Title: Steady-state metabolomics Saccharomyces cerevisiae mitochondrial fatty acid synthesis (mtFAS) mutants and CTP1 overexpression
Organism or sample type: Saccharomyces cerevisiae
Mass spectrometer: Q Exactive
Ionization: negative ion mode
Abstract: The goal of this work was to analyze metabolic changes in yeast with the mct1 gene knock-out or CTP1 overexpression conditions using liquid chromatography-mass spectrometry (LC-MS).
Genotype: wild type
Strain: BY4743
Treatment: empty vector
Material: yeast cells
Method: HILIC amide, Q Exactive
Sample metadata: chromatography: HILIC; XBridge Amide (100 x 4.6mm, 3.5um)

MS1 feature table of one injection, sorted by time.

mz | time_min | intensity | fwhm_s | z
99.926 | 1.08 | 2.2e6 | 2 | -
78.959 | 1.08 | 1.4e6 | 1 | -
115.921 | 1.08 | 4.2e6 | 2 | 1
180.883 | 1.09 | 6.4e6 | 1 | 1
109.041 | 1.09 | 3.3e6 | 1 | -
177.888 | 1.09 | 2.7e6 | 1 | -
162.894 | 1.09 | 2.2e6 | 1 | -
181.878 | 1.09 | 1.9e6 | 1 | -
132.031 | 1.09 | 1.7e6 | 2 | -
160.893 | 1.09 | 1.6e6 | 1 | -
159.894 | 1.09 | 1.5e6 | 2 | -
114.934 | 1.09 | 1.4e6 | 13 | -
156.895 | 1.09 | 1.4e6 | 1 | -
257.845 | 1.09 | 7.9e6 | 1 | -
232.883 | 1.09 | 5.4e6 | 2 | -
135.895 | 1.09 | 3.9e6 | 1 | -
503.162 | 1.09 | 3.5e6 | 3 | 1
98.025 | 1.09 | 3.1e6 | 4 | -
216.909 | 1.09 | 3.1e6 | 2 | -
128.036 | 1.09 | 3.0e6 | 4 | -
158.939 | 1.09 | 2.6e6 | 1 | -
197.886 | 1.09 | 2.5e6 | 1 | -
82.030 | 1.09 | 2.5e6 | 1 | -
146.046 | 1.09 | 2.3e6 | 1 | -
242.850 | 1.09 | 1.8e6 | 1 | -
132.901 | 1.09 | 1.8e6 | 1 | -
97.960 | 1.09 | 1.5e6 | 3 | -
240.850 | 1.09 | 1.4e6 | 1 | -
601.130 | 1.09 | 2.0e6 | 3 | -
79.957 | 1.09 | 1.5e6 | 4 | -
176.998 | 1.10 | 7.7e6 | 2 | -
138.971 | 1.11 | 3.2e6 | 7 | -
155.037 | 1.11 | 3.1e6 | 2 | -
82.041 | 1.11 | 2.1e6 | 2 | -
283.264 | 1.11 | 1.9e6 | 3 | 1
161.914 | 1.11 | 1.7e6 | 1 | -
137.892 | 1.11 | 1.6e6 | 2 | -
117.929 | 1.13 | 3.1e6 | 13 | -
238.110 | 1.13 | 1.6e6 | 7 | -
186.067 | 1.14 | 1.9e6 | 19 | -
123.057 | 1.14 | 8.8e6 | 23 | 1
107.025 | 1.14 | 8.4e6 | 3 | 1
160.052 | 1.14 | 8.2e6 | 23 | -
82.030 | 1.14 | 6.2e6 | 2 | -
81.046 | 1.14 | 4.5e6 | 6 | -
130.046 | 1.14 | 3.7e6 | 7 | -
203.094 | 1.14 | 3.0e6 | 24 | -
97.041 | 1.14 | 2.6e6 | 9 | -
135.945 | 1.14 | 2.3e6 | 7 | -
166.062 | 1.14 | 2.0e6 | 23 | -
94.030 | 1.14 | 1.9e6 | 7 | -
155.037 | 1.15 | 9.1e6 | 5 | 1
189.078 | 1.15 | 8.9e6 | 7 | -
177.078 | 1.15 | 7.1e6 | 24 | -
82.041 | 1.15 | 6.3e6 | 4 | -
115.031 | 1.15 | 6.3e6 | 20 | -
110.036 | 1.15 | 5.7e6 | 12 | -
158.073 | 1.15 | 5.4e6 | 24 | -
228.089 | 1.15 | 5.2e6 | 18 | 1
134.073 | 1.15 | 4.7e6 | 24 | -
199.063 | 1.15 | 4.4e6 | 23 | -
131.045 | 1.15 | 4.1e6 | 7 | -
158.056 | 1.15 | 4.0e6 | 5 | -
181.052 | 1.15 | 4.0e6 | 22 | -
222.079 | 1.15 | 3.9e6 | 13 | -
241.084 | 1.15 | 3.8e6 | 2 | -
191.094 | 1.15 | 3.5e6 | 18 | -
185.047 | 1.15 | 3.3e6 | 23 | -
240.089 | 1.15 | 3.2e6 | 12 | -
172.071 | 1.15 | 3.2e6 | 20 | -
117.021 | 1.15 | 2.8e6 | 3 | -
164.083 | 1.15 | 2.6e6 | 25 | -
191.013 | 1.15 | 2.4e6 | 5 | -
147.057 | 1.15 | 2.3e6 | 19 | -
93.046 | 1.15 | 1.9e6 | 3 | -
230.068 | 1.15 | 1.8e6 | 7 | -
145.060 | 1.15 | 1.8e6 | 3 | -
95.062 | 1.15 | 1.6e6 | 6 | -
174.087 | 1.15 | 1.4e6 | 3 | -
255.233 | 1.15 | 1.5e6 | 27 | -
119.049 | 1.16 | 2.0e6 | 24 | -
121.041 | 1.17 | 6.0e6 | 24 | -
82.030 | 1.17 | 5.5e6 | 4 | -
197.083 | 1.17 | 3.6e6 | 24 | -
135.057 | 1.17 | 4.3e6 | 24 | -
205.073 | 1.17 | 4.2e6 | 7 | -
213.078 | 1.17 | 2.6e6 | 19 | -
236.094 | 1.17 | 2.1e6 | 18 | -
120.061 | 1.17 | 2.1e6 | 7 | -
151.052 | 1.17 | 1.7e6 | 8 | -
244.084 | 1.17 | 1.5e6 | 11 | -
94.041 | 1.18 | 2.4e6 | 7 | -
120.044 | 1.18 | 1.5e6 | 7 | -
119.062 | 1.19 | 4.9e6 | 24 | -
82.041 | 1.19 | 4.7e6 | 1 | -
129.034 | 1.19 | 1.8e6 | 8 | -
120.021 | 1.20 | 5.8e6 | 6 | -
124.015 | 1.20 | 2.0e6 | 4 | -
77.014 | 1.20 | 2.0e6 | 7 | -
136.892 | 1.21 | 6.0e6 | 3 | -
